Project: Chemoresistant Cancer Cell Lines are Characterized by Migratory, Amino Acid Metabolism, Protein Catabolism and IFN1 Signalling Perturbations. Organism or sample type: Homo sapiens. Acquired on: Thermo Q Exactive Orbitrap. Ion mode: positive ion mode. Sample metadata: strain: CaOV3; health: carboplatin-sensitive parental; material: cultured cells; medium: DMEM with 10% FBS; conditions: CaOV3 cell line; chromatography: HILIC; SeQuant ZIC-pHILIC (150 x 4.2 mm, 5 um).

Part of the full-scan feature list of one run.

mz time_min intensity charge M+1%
752.4060 4.69 3.5e6 - -
615.5745 4.71 2.3e6 - -
181.1055 4.71 1.4e6 - -
349.2643 4.72 6.0e6 1 14
290.1023 4.72 3.4e6 - -
105.0336 4.72 2.7e6 - -
253.9907 4.72 1.2e6 - -
348.7732 4.72 1.2e6 - -
490.1761 4.72 1.1e6 - -
171.1129 4.74 6.9e6 - -
750.4063 4.74 6.1e6 1 50
118.0653 4.74 1.5e6 - -
418.2913 4.74 1.3e6 - -
144.9600 4.75 2.1e6 - -
128.0708 4.77 4.0e6 - -
410.1382 4.77 2.1e6 1 39
172.0969 4.79 2.6e6 - -
174.0221 4.79 1.4e6 - -
186.1239 4.80 1.0e6 - -
174.0763 4.82 5.7e6 - -
349.7663 4.82 2.7e6 - -
229.1184 4.82 2.2e6 - -
144.9978 4.83 1.9e6 - -
137.0711 4.83 1.2e6 - -
172.0064 4.83 1.1e6 - -
754.5347 4.83 9.5e5 - -
145.0015 4.85 1.8e6 - -
481.1760 4.85 1.5e6 - -
104.0708 4.85 1.3e6 - -
382.3010 4.85 1.1e6 - -
184.0607 4.85 1.0e6 - -
814.6896 4.85 1.0e6 - -
121.9663 4.86 3.3e6 - -
219.1130 4.86 1.7e6 - -
276.1265 4.86 1.5e6 - -
85.0287 4.88 1.9e6 - -
123.9645 4.89 1.8e6 - -
91.0523 4.89 1.0e6 - -
440.1490 4.91 1.6e6 - -
145.0286 4.91 9.7e5 - -
